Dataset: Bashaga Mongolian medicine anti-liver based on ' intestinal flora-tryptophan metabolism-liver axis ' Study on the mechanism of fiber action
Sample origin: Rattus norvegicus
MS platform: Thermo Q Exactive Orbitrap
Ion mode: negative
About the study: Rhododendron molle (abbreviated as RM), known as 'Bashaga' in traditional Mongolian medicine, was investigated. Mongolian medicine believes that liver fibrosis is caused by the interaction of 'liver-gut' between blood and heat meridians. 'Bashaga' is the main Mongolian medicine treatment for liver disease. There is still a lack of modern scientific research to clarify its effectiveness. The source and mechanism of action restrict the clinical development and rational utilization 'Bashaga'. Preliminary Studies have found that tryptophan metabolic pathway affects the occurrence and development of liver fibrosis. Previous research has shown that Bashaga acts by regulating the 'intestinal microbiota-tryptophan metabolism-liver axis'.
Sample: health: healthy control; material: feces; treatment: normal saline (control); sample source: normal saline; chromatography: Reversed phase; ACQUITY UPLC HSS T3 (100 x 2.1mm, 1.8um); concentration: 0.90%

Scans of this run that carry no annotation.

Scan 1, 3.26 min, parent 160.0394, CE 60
strong (>30%): 160.0392 131.0364
medium (5-30%): 61.9869 104.0491 132.0448 89.0383 158.0240
weak (<5%): 95.0489 90.0333 142.0282

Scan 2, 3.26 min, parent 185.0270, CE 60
strong (>30%): 79.9559
medium (5-30%): 121.0645
weak (<5%): 185.0271

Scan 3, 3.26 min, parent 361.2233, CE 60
strong (>30%): 61.9870 57.0331 80.9638 79.9558 83.0488
medium (5-30%): 96.9587 81.0331 71.0488 93.0331 240.0958

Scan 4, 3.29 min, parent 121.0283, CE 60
strong (>30%): 121.0281 82.9405 104.2863 53.3076 76.1484 51.4158

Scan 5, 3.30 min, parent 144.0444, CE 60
strong (>30%): 144.0443 116.0493
weak (<5%): 117.0526

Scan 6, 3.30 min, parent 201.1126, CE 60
strong (>30%): 57.0332
medium (5-30%): 103.9623 96.0480 59.0124 77.8990

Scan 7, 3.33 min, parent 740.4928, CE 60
strong (>30%): 61.9869

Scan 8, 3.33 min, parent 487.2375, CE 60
strong (>30%): 80.9637
medium (5-30%): 79.9558 61.9868
weak (<5%): 141.0305 200.1412

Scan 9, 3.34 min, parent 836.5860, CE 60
strong (>30%): 92.3407
medium (5-30%): 784.6210 124.5597 181.4715 113.7340 148.2788 103.4463 100.2057 90.3695 131.4730

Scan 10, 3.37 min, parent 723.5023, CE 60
strong (>30%): 352.3040 518.8671 697.1375 161.1092 148.9885 396.2021 99.1380

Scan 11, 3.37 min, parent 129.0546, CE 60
strong (>30%): 92.3413 73.1510 61.9868 59.7408 92.7167 77.6803 107.2654 52.1759 55.0393 58.9695

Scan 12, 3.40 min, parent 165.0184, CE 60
strong (>30%): 61.9869
medium (5-30%): 121.0284 122.0259 50.0187

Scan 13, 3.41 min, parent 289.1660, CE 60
strong (>30%): 96.9587 79.9559 144.0446
medium (5-30%): 80.9636 146.0602 59.0124 116.0491 71.0124 239.9227

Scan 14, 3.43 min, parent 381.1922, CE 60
strong (>30%): 61.9869 80.9638 79.9558
medium (5-30%): 224.9902 239.1844

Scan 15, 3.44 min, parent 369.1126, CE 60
strong (>30%): 79.9559
medium (5-30%): 80.9637 96.9586 200.0382

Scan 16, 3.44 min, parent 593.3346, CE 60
strong (>30%): 59.0124 124.0755 120.0810
medium (5-30%): 134.0956 105.0567 291.1740 96.0806 389.4688 399.8417

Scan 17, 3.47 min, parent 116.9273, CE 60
strong (>30%): 99.9244
medium (5-30%): 116.9272 100.9244

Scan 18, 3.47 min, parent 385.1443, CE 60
strong (>30%): 80.9637
medium (5-30%): 134.0962 79.9560

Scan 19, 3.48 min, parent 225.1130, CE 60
strong (>30%): 59.0124 61.9870 104.9267
medium (5-30%): 87.9238 79.9562 82.0285 126.9037 105.9342 59.9986 198.1728

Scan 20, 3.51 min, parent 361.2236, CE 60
strong (>30%): 80.9636 79.9559 61.9868 96.9583 73.0283
medium (5-30%): 292.1616 213.9634 152.0511 67.9458 79.0528

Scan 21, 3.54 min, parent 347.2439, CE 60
strong (>30%): 79.9560 61.9870 80.9638
medium (5-30%): 306.9363 59.0122 179.9160 83.0044 57.0331

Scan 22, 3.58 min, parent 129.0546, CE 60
strong (>30%): 92.3408 63.8438 76.0522 60.6135

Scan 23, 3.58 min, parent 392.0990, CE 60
strong (>30%): 61.9870
medium (5-30%): 80.9637 79.9559

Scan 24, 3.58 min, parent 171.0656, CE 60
strong (>30%): 61.9869 124.8901
medium (5-30%): 55.9696 104.1093

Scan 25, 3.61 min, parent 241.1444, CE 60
strong (>30%): 103.9189
medium (5-30%): 61.9869 57.0332

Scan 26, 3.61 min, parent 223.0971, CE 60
strong (>30%): 79.9559 81.1277 97.6478 118.3260 131.5333 129.2237 67.6714 132.3394 50.3573

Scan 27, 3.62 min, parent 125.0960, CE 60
strong (>30%): 92.3399 92.3455 59.9001 87.6018 84.3512 67.5229 56.9514

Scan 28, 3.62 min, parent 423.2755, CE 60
strong (>30%): 61.9868 59.0124 80.9637
medium (5-30%): 79.9558 283.8088 119.0490 163.0949 61.9897

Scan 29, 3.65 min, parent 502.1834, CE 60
strong (>30%): 61.9870
weak (<5%): 92.3405

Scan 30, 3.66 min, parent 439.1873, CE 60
strong (>30%): 61.9869 134.0361 135.0439 133.0284
medium (5-30%): 132.0205 175.0276 196.0623 371.6840 160.0397 176.0345

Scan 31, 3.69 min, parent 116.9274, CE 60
strong (>30%): 99.9244
medium (5-30%): 116.9272 100.9246

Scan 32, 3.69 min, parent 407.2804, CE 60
strong (>30%): 61.9868 80.9636 79.9558
medium (5-30%): 96.9587 377.7286 90.9949 104.8471 116.0294

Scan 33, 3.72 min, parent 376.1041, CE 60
strong (>30%): 61.9869

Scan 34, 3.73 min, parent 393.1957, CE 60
strong (>30%): 79.9559
medium (5-30%): 80.9638

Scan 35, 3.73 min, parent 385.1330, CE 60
strong (>30%): 79.9559 80.9637

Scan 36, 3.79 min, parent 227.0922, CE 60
strong (>30%): 80.9639 92.3422
medium (5-30%): 73.7283 125.3242 76.8218 94.4187 83.0578 90.4593 106.6466 61.7190

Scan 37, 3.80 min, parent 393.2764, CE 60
strong (>30%): 79.9559
medium (5-30%): 80.9636 57.0332

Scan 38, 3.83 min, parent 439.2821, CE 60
strong (>30%): 61.9869
medium (5-30%): 80.9635 79.9558 199.2411 61.0653 260.2056 98.9969 190.1240 77.8998

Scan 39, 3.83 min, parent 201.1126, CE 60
strong (>30%): 139.1120 201.1126 97.9495 113.9223 146.0854

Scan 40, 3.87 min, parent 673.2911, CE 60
strong (>30%): 80.9637 79.9559
weak (<5%): 601.0839 249.8262 538.0805 536.6051

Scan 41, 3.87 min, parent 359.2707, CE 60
strong (>30%): 95.0488 93.0332 61.9869
medium (5-30%): 158.9885 110.8964 145.8596

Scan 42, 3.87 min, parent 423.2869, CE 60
strong (>30%): 80.9638 61.9869 57.0331 388.9213
medium (5-30%): 95.0491 170.8679

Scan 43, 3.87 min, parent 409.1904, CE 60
strong (>30%): 80.9637
medium (5-30%): 79.9559 61.9870

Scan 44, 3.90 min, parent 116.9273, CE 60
strong (>30%): 99.9244
medium (5-30%): 116.9272 100.9245

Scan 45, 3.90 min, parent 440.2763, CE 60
strong (>30%): 61.9869

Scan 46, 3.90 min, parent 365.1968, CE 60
strong (>30%): 80.9638 109.0643 96.9582 152.9622 79.9562 164.1616 189.8726 266.1892 83.9667 53.9044

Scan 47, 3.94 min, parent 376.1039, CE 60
strong (>30%): 61.9869
medium (5-30%): 79.9562 80.9636 335.8023
weak (<5%): 86.0968

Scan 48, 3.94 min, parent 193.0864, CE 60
strong (>30%): 101.9235 61.9870
medium (5-30%): 121.0290
weak (<5%): 138.1473 177.1562

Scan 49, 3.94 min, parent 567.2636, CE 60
strong (>30%): 79.9559 96.9587
medium (5-30%): 61.9870 95.9508 83.0486 270.1635 188.8028 393.0522 422.2838 306.7168

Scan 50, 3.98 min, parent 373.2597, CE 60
strong (>30%): 79.9559 57.0331 96.9590 268.3249 146.0410 61.9870 271.1438 268.9917 99.9388 138.8445

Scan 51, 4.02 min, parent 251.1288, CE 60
strong (>30%): 189.6396 84.7774 92.3446 92.8192 83.7730 60.0379 79.9558 51.3375

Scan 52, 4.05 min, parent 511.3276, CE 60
strong (>30%): 79.9559 80.9636 61.9868 71.0994 480.6841 68.9908 105.0069

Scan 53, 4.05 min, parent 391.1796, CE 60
strong (>30%): 80.9638
medium (5-30%): 79.9559 78.9576
weak (<5%): 61.9869

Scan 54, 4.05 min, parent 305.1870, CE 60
strong (>30%): 59.0124
medium (5-30%): 76.9667 142.0920 56.0732 56.0776 51.0077

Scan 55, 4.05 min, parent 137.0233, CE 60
strong (>30%): 93.0332
medium (5-30%): 65.0383 94.0365

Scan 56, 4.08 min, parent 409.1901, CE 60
strong (>30%): 80.9637
medium (5-30%): 79.9559 96.9588

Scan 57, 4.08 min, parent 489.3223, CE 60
strong (>30%): 92.3429
medium (5-30%): 61.9869 166.4576 410.2998 170.4767 104.6171 151.6570 160.6711 95.0492 50.2833

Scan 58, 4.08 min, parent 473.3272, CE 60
strong (>30%): 96.9585 61.9867 79.9560 201.9654 350.2326 468.8369 273.8567 174.8703 72.9774 135.9489

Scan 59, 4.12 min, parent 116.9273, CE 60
strong (>30%): 99.9245
medium (5-30%): 116.9271 100.9247

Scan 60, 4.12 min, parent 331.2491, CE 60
strong (>30%): 331.2477 127.1115 254.9561 191.0331 145.1468 150.8402 70.9450 152.0364

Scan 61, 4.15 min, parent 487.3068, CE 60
strong (>30%): 96.9587 61.9869 121.0649
medium (5-30%): 458.2694 79.9558 248.0169 238.8459

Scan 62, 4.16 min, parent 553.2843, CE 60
strong (>30%): 96.9586 79.9558
medium (5-30%): 61.9868 95.9509 425.9411 223.9505 394.9344 380.3755 199.0747 60.0601

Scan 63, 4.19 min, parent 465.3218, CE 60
strong (>30%): 78.9575 61.9869 96.9586 79.9563 349.8773 168.9094

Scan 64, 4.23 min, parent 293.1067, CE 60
strong (>30%): 96.9587
medium (5-30%): 79.9558 225.8114 149.8081
weak (<5%): 81.0107 214.7885

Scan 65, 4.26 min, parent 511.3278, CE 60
strong (>30%): 61.9869 403.0047 331.0940 54.9213 65.9136

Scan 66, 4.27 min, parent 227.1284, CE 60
strong (>30%): 126.9040 135.9003 223.9964 61.9867 135.0691

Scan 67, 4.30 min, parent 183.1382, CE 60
strong (>30%): 92.3400 92.3447 80.4075 138.7633 168.0384 158.6676 50.5033 51.2923 51.1377

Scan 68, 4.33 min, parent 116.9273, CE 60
strong (>30%): 99.9244
medium (5-30%): 116.9274 100.9243
weak (<5%): 92.3436

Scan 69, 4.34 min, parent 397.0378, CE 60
strong (>30%): 107.0489
medium (5-30%): 143.0492 121.0286 131.0490 98.1004 134.9040

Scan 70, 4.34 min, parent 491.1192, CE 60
strong (>30%): 92.3433 285.0270 362.2887 59.1506 86.2105 56.5802 172.3649 100.2610 67.4121 57.6886

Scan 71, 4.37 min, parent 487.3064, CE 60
strong (>30%): 96.9586
medium (5-30%): 487.3069 57.0330 71.0807 331.7253 286.9330 170.0999 50.9315

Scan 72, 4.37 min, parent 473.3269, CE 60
strong (>30%): 92.3429
medium (5-30%): 353.8117 201.3148 140.5897 126.3938 141.3463 110.2096 96.9588 56.2590 69.0672

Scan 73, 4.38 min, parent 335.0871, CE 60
strong (>30%): 219.2502 305.7393 84.9744 130.9614 219.2260 53.9581

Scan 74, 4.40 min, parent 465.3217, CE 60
strong (>30%): 96.9588 79.9561
medium (5-30%): 78.9574 295.0820 61.9453

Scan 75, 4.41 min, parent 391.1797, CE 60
strong (>30%): 80.9637
medium (5-30%): 79.9559 78.9575 96.9584
weak (<5%): 167.1511

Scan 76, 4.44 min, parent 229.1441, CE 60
strong (>30%): 167.1436 170.0038 98.9986 114.9291 61.9641 54.9797

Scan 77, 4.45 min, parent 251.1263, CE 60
strong (>30%): 183.1378
medium (5-30%): 155.1067 97.9967 198.9095 59.9507 207.2375 97.9893

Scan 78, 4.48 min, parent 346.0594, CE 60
strong (>30%): 61.9869 57.9468 84.0921 84.0511 63.0826 56.0128

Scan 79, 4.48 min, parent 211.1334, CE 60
strong (>30%): 61.9869 151.8519 77.0874 71.0299 56.0773

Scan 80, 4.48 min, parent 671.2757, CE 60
strong (>30%): 80.9638
medium (5-30%): 646.5058 97.0050 222.9101 422.4271 74.0830

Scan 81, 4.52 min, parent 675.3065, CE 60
strong (>30%): 80.9634 552.8145 335.7444 143.8360 134.1622 488.3796 113.8695 54.9921

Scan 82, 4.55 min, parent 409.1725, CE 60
strong (>30%): 80.9638
medium (5-30%): 96.9585 79.9559
weak (<5%): 118.8421 87.9965

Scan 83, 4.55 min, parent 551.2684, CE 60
strong (>30%): 79.9560
medium (5-30%): 80.9637 95.9509 61.9869 96.9586 463.6583

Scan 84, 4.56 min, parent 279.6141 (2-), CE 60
strong (>30%): 96.9586 79.9559 126.9037
medium (5-30%): 520.9540 92.3439 364.0078
weak (<5%): 334.5133 106.9795 74.1959 105.6562

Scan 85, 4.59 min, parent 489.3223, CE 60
strong (>30%): 83.0489 92.3425
medium (5-30%): 489.3206 90.5669 93.3387 61.4231 64.9809 86.6948 53.6214

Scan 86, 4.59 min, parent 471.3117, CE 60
strong (>30%): 96.9586 471.3129 79.9558 176.0697
medium (5-30%): 310.2520 445.7791 206.1156 80.8705

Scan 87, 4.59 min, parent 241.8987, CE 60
strong (>30%): 103.9189
medium (5-30%): 61.9869

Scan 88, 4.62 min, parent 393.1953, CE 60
strong (>30%): 80.9637 96.9587
medium (5-30%): 79.9559 78.9754 108.0301

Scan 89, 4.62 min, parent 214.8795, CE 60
strong (>30%): 122.8929 61.9870
weak (<5%): 144.0081

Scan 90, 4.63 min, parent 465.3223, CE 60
strong (>30%): 92.3415
medium (5-30%): 61.9868 96.9588 135.5958 119.2278 51.4948 80.4344

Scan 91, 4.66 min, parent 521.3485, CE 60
strong (>30%): 84.1153 405.8063 145.0331 52.9313

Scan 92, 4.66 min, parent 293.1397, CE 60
strong (>30%): 92.3445 90.8232 69.2639 73.0696 87.2099 88.4710 104.2097 57.3572

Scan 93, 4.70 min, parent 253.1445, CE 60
strong (>30%): 92.3446 91.7190 68.9669 87.4730 64.7282 89.4398 91.0423 60.3520

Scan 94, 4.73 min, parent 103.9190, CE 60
strong (>30%): 103.9191 87.9239 92.3416
medium (5-30%): 58.0664 58.1359 51.4263

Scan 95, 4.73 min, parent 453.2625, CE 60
strong (>30%): 78.9576
medium (5-30%): 92.3436

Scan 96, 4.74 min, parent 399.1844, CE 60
strong (>30%): 79.9560
medium (5-30%): 92.3426 95.9512 119.2586 238.1254 93.7395
weak (<5%): 52.2060

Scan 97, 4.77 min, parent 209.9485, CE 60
strong (>30%): 61.9870 92.3413 96.9588
medium (5-30%): 99.3965 124.6484 89.1636 54.9882
weak (<5%): 57.6686 54.8266

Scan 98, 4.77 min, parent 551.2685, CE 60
strong (>30%): 79.9560 96.9588
medium (5-30%): 95.9510 83.0485 61.9870 523.8734 549.7044 146.0053

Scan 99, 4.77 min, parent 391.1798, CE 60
strong (>30%): 80.9638
medium (5-30%): 79.9557 285.8161 291.0188 94.0034 66.9718 56.9737 62.0009

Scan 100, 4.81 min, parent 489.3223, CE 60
strong (>30%): 335.7473 142.8967 333.9113 80.0423 84.0458
